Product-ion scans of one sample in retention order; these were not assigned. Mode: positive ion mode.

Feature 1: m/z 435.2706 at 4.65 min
+++ [30-100%]: 435.268. ++ [10-30%]: 102.057 121.100 220.090 229.136 252.092 297.168 317.204 319.190 335.191 354.257 361.213 411.198 433.260. + [0-10%]: 177.162 191.022 244.128 290.214 290.232 365.267 399.239 433.298.

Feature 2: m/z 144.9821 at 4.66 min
+++ [30-100%]: 121.968 144.981. + [0-10%]: 84.080 122.121.

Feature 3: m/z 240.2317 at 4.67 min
+++ [30-100%]: 85.062 123.084 123.119 164.070 193.081 203.025 221.154. ++ [10-30%]: 222.156.

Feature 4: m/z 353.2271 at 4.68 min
+++ [30-100%]: 353.231. ++ [10-30%]: 107.087 125.059 193.123 195.134 222.120 223.062 247.135 257.157 269.245 319.237 351.206. + [0-10%]: 129.098 253.140 257.247 270.148 295.148 295.220 297.222 330.200 335.194 351.238.

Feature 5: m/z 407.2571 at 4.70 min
+++ [30-100%]: 139.051 407.254. ++ [10-30%]: 87.039 105.051 109.066 121.043 339.228 387.235. + [0-10%]: 106.058 123.082 197.148 212.091 235.129 311.184 319.121 331.221 361.988 363.279 367.171 373.200 389.243 391.265.

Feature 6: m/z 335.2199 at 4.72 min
+++ [30-100%]: 335.216. ++ [10-30%]: 99.046 105.067 165.113 191.135 225.159 253.135 261.180 272.225 307.146 315.264 319.272 333.219. + [0-10%]: 139.049 167.103 271.164 272.084 291.193 300.109 317.217 333.159.

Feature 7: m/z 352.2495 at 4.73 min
+++ [30-100%]: 334.242 352.252. ++ [10-30%]: 110.070 152.097 156.064 158.958 198.117 203.175 205.122 266.170 291.188 303.183 315.198 335.232 337.119. + [0-10%]: 141.110 161.100 203.158 255.146 278.176 325.223 333.189.

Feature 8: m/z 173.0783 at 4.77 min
+++ [30-100%]: 173.076. + [0-10%]: 113.937.

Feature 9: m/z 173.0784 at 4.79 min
+++ [30-100%]: 173.083. ++ [10-30%]: 172.064 172.141 172.168.

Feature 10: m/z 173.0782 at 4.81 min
+++ [30-100%]: 173.074. ++ [10-30%]: 102.011 132.093. + [0-10%]: 150.015.

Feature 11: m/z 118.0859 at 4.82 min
+++ [30-100%]: 118.087.

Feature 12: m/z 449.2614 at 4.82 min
+++ [30-100%]: 139.054 431.257 449.261. ++ [10-30%]: 111.044 111.073 115.045 119.085 161.133 179.141 181.084 231.142 232.134 250.253 251.121 259.244 289.186 303.147 432.259 432.314 434.268 447.226 447.280.

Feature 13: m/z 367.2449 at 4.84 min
+++ [30-100%]: 367.242. ++ [10-30%]: 110.068 187.106 211.131 365.139. + [0-10%]: 173.136 195.121 229.163 236.075 247.098 264.237 266.251 275.161 277.216 305.239 332.268 347.271 348.254 348.293 349.216 365.232 365.266.

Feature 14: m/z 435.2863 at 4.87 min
+++ [30-100%]: 119.091 139.047 191.111 195.104 209.148 225.117 237.110 246.191 255.233 275.198 277.191 282.174 286.138 290.182 293.146 310.170 317.224 345.062 373.094 393.162 433.244 433.280.

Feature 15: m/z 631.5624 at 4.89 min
+++ [30-100%]: 316.281 317.285. ++ [10-30%]: 250.252 280.260 333.202. + [0-10%]: 93.077 117.072 133.087 159.139 169.096 195.105 251.127 251.246 253.039 281.273 287.061 298.277 319.300 337.093 346.106 363.229 611.025.

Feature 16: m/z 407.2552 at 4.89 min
+++ [30-100%]: 121.038 185.134 389.243 390.245. ++ [10-30%]: 99.078 125.096 141.125 147.065 160.086 165.121 169.089 171.121 186.124 193.123 209.144 213.051 251.203 259.076 293.204 303.181 319.094 388.229.

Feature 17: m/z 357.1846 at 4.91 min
+++ [30-100%]: 254.247. ++ [10-30%]: 95.088 126.092 147.118 148.124 183.121 183.172 186.135 189.032 193.118 195.135 226.193 231.093 243.204 253.078 262.144 297.255 312.258 317.159 338.267 341.251 355.253.

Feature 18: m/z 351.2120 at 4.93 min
+++ [30-100%]: 351.216. ++ [10-30%]: 110.024 121.106 133.095 144.051 172.141 179.142 236.145 255.178 261.169 272.988 293.131 297.183 297.251 325.152 327.157 329.154 333.221 348.999 349.182 349.217 349.253.

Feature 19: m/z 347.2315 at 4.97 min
+++ [30-100%]: 347.227. ++ [10-30%]: 287.193. + [0-10%]: 93.071 95.051 95.084 98.983 133.109 187.111 224.120 238.131 262.099 266.276 288.198 292.294 301.166 302.167 305.130 305.156 328.251 328.315 345.098 345.237.

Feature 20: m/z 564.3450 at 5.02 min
+++ [30-100%]: 561.346 564.343. ++ [10-30%]: 105.075 171.027 183.116 225.112 361.241 362.247 373.220 375.221 429.085 475.299 546.353 562.367. + [0-10%]: 292.853 293.168 306.133 320.300 361.197 391.223 497.049 505.199.

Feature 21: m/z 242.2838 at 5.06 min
+++ [30-100%]: 242.286. ++ [10-30%]: 81.072 93.068 95.080 97.098 99.009 153.129 166.170 196.107 200.200 207.170. + [0-10%]: 227.141.

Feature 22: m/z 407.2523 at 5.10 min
+++ [30-100%]: 405.264 407.254. ++ [10-30%]: 109.102 121.039 166.061 200.098 237.149 259.200 317.215 326.205 335.181 373.267 389.252 405.232. + [0-10%]: 135.079 138.134 287.197 325.129 329.203 372.248 373.096 405.187.

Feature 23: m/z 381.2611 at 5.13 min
+++ [30-100%]: 381.257. + [0-10%]: 154.123 170.171 175.108 191.137 214.132 221.154 228.110 232.094 235.175 245.150 261.145 263.162 285.229 298.190 323.182 325.198 345.247 365.235 377.272 379.215 379.247.

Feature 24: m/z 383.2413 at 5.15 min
+++ [30-100%]: 381.261 383.242. + [0-10%]: 123.085 158.095 165.087 194.988 203.176 235.143 284.198 289.056 293.208 300.207 307.262 319.229 331.222 336.259 338.308 347.262 360.254 366.304 367.274 381.196.

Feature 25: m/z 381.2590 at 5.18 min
+++ [30-100%]: 381.264. ++ [10-30%]: 311.193 379.246. + [0-10%]: 79.055 109.041 121.107 135.086 155.111 159.090 173.061 174.103 177.083 197.077 199.097 205.082 219.142 222.148 224.131 317.254 342.174 359.113 379.286.

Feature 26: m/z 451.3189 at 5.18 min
+++ [30-100%]: 268.264 451.323. ++ [10-30%]: 269.268 351.217 352.216. + [0-10%]: 81.073 212.091 227.180 252.187 269.215 303.095 315.236 318.996 330.200 335.225 349.234 404.174 411.069 411.261 434.333 449.249 449.292.

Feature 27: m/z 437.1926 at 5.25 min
+++ [30-100%]: 435.277. ++ [10-30%]: 83.052 110.069 111.045 214.115 241.199 265.108 277.081 280.253 285.221 291.187 299.172 319.175 344.277 351.220 356.279 357.251 379.209 417.264. + [0-10%]: 312.221 356.204 419.319.

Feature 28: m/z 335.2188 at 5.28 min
+++ [30-100%]: 335.217. + [0-10%]: 99.041 133.078 171.124 190.165 195.101 213.161 237.146 251.054 273.209 275.209 293.117 293.741 298.250 316.391 317.209 320.304 333.195 333.230 333.257 333.281.

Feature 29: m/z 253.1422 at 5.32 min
+++ [30-100%]: 253.145. ++ [10-30%]: 127.079 135.116 138.059 139.118 157.131 212.114. + [0-10%]: 95.084 165.086 193.202 196.014 229.014 235.201 237.189 237.240.

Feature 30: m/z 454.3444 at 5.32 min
+++ [30-100%]: 454.338. ++ [10-30%]: 408.333. + [0-10%]: 109.079 156.071 166.060 174.103 176.119 183.094 185.106 216.147 230.161 241.175 250.144 272.202 288.005 318.210 320.226 343.310 381.323 391.307 409.330 410.340.

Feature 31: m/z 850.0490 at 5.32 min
+++ [30-100%]: 808.002 850.046. ++ [10-30%]: 675.987 809.005. + [0-10%]: 175.989 227.932 232.934 248.914 256.301 256.928 337.948 339.929 411.938 421.264 451.966 543.969 563.972 583.957 635.976 655.992 695.991 736.478.

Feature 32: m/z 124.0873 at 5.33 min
+++ [30-100%]: 124.084. ++ [10-30%]: 123.041 124.039.

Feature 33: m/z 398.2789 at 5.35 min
+++ [30-100%]: 87.054 120.052 135.113 154.085 158.086 166.057 167.139 168.118 220.029 233.154 253.241 257.107 274.227 277.169 303.143 350.296 352.257 353.272 354.090 366.283 396.263 396.297.

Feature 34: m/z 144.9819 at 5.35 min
+++ [30-100%]: 121.967 144.985. ++ [10-30%]: 131.962. + [0-10%]: 103.958 122.968.

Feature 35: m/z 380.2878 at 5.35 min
+++ [30-100%]: 101.058 109.104 111.078 123.084 145.105 175.145 183.100 190.132 197.122 221.122 222.183 223.171 233.137 251.044 253.143 277.098 301.248 345.231 345.266 347.275 378.230 378.278.

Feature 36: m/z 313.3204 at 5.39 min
+++ [30-100%]: 268.258. ++ [10-30%]: 106.049 269.252. + [0-10%]: 111.119 149.060 155.106 167.103 175.138 181.113 201.161 235.163 235.232 249.217 251.203 267.158 268.187 269.279 277.213 295.196 311.107 311.149 311.258.

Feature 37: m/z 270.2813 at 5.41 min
+++ [30-100%]: 95.078 121.095 123.116 125.056 135.114 136.076 159.119 167.148 192.175 193.193 210.074 217.192 235.201 236.238 240.259 243.151 251.060 252.197 252.275 253.214 254.149 255.152.

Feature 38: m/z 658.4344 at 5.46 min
+++ [30-100%]: 308.296 337.095 344.305. ++ [10-30%]: 166.082 250.152 269.202 278.285 296.306 326.301 338.112 345.203 345.311 346.245 379.227. + [0-10%]: 161.073 219.088 251.116 339.287 393.202 429.246 441.274 621.349.

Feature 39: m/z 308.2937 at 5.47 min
+++ [30-100%]: 308.297. ++ [10-30%]: 149.135 222.089 276.260 288.263 291.186 306.279. + [0-10%]: 96.054 179.142 183.055 185.122 190.168 193.101 227.148 229.065 265.167 267.055 282.112 291.229.

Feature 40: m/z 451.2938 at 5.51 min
+++ [30-100%]: 449.294 451.291. ++ [10-30%]: 91.053 125.101 127.108 145.098 160.037 167.067 175.085 177.109 189.148 201.100 203.120 223.107 233.063 236.990 237.077 239.112 240.967 259.102 327.176 448.333.

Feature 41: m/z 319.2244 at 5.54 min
+++ [30-100%]: 271.170 319.223. ++ [10-30%]: 125.095 136.117 147.119 149.142 233.169 256.174 272.173 273.181 301.172. + [0-10%]: 223.202 236.201 267.175 273.096 287.172 298.001 314.391.

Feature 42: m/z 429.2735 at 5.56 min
+++ [30-100%]: 281.138 429.268. ++ [10-30%]: 105.066 107.089 142.046 155.104 227.066 269.136 271.241 277.102 329.054 397.236 401.172 410.299 411.267 411.327 427.246 427.303. + [0-10%]: 165.091 263.122 331.187 389.267.

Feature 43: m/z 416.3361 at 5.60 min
+++ [30-100%]: 416.340. + [0-10%]: 93.043 95.047 121.102 123.083 128.081 132.071 201.133 203.186 207.004 207.179 217.121 237.221 247.137 257.206 269.168 276.136 301.192 337.097 354.220 399.334 414.353.

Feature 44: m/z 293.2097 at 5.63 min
+++ [30-100%]: 293.207. ++ [10-30%]: 275.194 277.213. + [0-10%]: 93.067 95.087 105.072 107.090 110.104 129.094 133.101 151.112 157.124 159.114 165.129 165.161 179.113 195.144 234.187 247.214 253.216 276.207 291.231.

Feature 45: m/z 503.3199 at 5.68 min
+++ [30-100%]: 503.317. ++ [10-30%]: 199.166. + [0-10%]: 111.083 117.089 119.087 175.148 179.141 191.184 212.136 225.076 235.091 237.140 245.180 272.145 289.204 300.201 376.085 415.272 423.259 481.024 482.325 501.413.

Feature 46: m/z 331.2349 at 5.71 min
+++ [30-100%]: 271.202. ++ [10-30%]: 253.213 272.211 315.242 331.231. + [0-10%]: 106.052 135.086 152.065 165.107 171.047 177.123 189.160 221.154 235.134 239.129 261.227 269.210 273.208 295.215 313.293 315.270 329.202.

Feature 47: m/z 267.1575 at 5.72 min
+++ [30-100%]: 251.197 267.155. ++ [10-30%]: 101.064 133.100 135.123 137.099 137.139 207.171 209.186 219.112 233.195. + [0-10%]: 123.120 150.136 188.149 205.195 249.149 251.237 260.122.

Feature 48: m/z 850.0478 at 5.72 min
+++ [30-100%]: 675.978 808.005 850.047. ++ [10-30%]: 451.950 809.002. + [0-10%]: 143.104 148.078 157.084 202.098 234.965 236.959 259.951 291.241 303.150 331.352 355.161 375.211 441.255 441.993 765.968 847.492 847.530.

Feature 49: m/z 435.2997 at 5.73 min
+++ [30-100%]: 418.279 435.298. ++ [10-30%]: 125.099 149.132 167.068 171.097 177.035 192.098 195.118 205.091 208.959 214.985 233.136 238.223 278.195 360.345 372.215 377.225 402.267 417.272 433.161. + [0-10%]: 147.067.

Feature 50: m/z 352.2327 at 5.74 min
+++ [30-100%]: 109.090 111.119 177.008 217.030 217.151 217.208 230.135 261.184 263.205 281.177 293.200 295.209 313.182 314.286 331.185 333.207 335.289 336.289 352.231. ++ [10-30%]: 220.208 263.236 350.268.

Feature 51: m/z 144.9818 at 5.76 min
+++ [30-100%]: 121.967 144.984. ++ [10-30%]: 103.955 131.962. + [0-10%]: 106.099.

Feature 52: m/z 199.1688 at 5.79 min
+++ [30-100%]: 163.149 181.159 199.166. ++ [10-30%]: 85.066 125.100 129.088 135.115 139.152. + [0-10%]: 101.062 111.079 123.112 128.105 143.111 164.162 165.155 180.902 182.155.

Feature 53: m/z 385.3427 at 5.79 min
+++ [30-100%]: 175.113 385.345. ++ [10-30%]: 95.089 113.072 128.070 132.065 158.117 167.053 169.162 176.105 181.152 183.099 184.137 237.186 239.123 297.273 298.236 301.185 327.262 341.185 357.036 366.306.

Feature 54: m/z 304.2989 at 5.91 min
+++ [30-100%]: 304.296. ++ [10-30%]: 95.088 109.098 159.083 212.240. + [0-10%]: 91.054 96.086 135.115 169.124 178.992 189.127 199.168 235.059 245.171 265.179 284.189 285.231 286.273.

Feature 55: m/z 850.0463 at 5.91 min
+++ [30-100%]: 808.005. ++ [10-30%]: 675.981 809.018 850.043. + [0-10%]: 143.105 190.116 236.953 248.204 277.146 299.930 319.932 320.913 321.933 359.957 361.316 364.216 425.234 471.993 472.969 563.960 635.965 847.518.

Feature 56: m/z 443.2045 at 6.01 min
+++ [30-100%]: 363.318 443.208. ++ [10-30%]: 153.100 181.089 183.125 195.126 203.139 227.130 248.202 379.220. + [0-10%]: 104.069 113.057 141.087 173.118 177.166 180.145 229.127 245.138 275.194 324.225 409.306 428.321.

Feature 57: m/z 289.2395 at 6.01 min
+++ [30-100%]: 85.067 98.104 173.129 179.179 197.191 199.173 215.203 219.209 253.215 255.236 271.230 271.261 272.232 273.228 287.198 287.271. ++ [10-30%]: 107.114 133.178 271.098 284.954.

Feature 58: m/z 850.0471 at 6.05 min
+++ [30-100%]: 807.999 850.052. ++ [10-30%]: 675.972 808.998. + [0-10%]: 175.986 211.130 227.927 236.956 277.930 289.961 329.984 341.950 385.290 386.305 431.959 454.941 465.260 563.969 655.966 676.981 846.517 846.565.

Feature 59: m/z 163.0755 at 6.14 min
+++ [30-100%]: 163.075. ++ [10-30%]: 105.034.

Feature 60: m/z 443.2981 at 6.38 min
+++ [30-100%]: 443.296. ++ [10-30%]: 441.367. + [0-10%]: 99.047 167.100 167.149 192.144 200.994 219.112 228.169 229.192 255.115 279.239 281.229 294.282 329.174 359.206 367.296 405.455 417.347 424.313 425.319 426.309.

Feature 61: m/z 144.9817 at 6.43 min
+++ [30-100%]: 121.967 144.981. + [0-10%]: 103.954 122.968 131.958.

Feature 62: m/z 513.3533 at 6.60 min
+++ [30-100%]: 513.354. + [0-10%]: 89.059 108.087 127.111 135.121 139.113 223.140 231.207 236.150 248.169 252.098 279.195 284.267 289.170 347.210 365.286 367.164 397.264 497.381 510.301 511.343 511.389.

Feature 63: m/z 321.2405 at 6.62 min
+++ [30-100%]: 319.222 321.239. + [0-10%]: 113.093 119.084 120.080 121.104 137.130 164.081 165.126 173.097 181.062 199.007 235.125 262.965 263.839 275.204 283.262 300.124 303.093 305.236 319.177 319.265.

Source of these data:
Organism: Homo sapiens
Acquired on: maXis
Preparation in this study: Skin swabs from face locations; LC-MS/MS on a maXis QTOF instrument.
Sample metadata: treatment: Colgate facial cleanser; time: day 14, 88 hours after use; material: facial skin swab
Dataset: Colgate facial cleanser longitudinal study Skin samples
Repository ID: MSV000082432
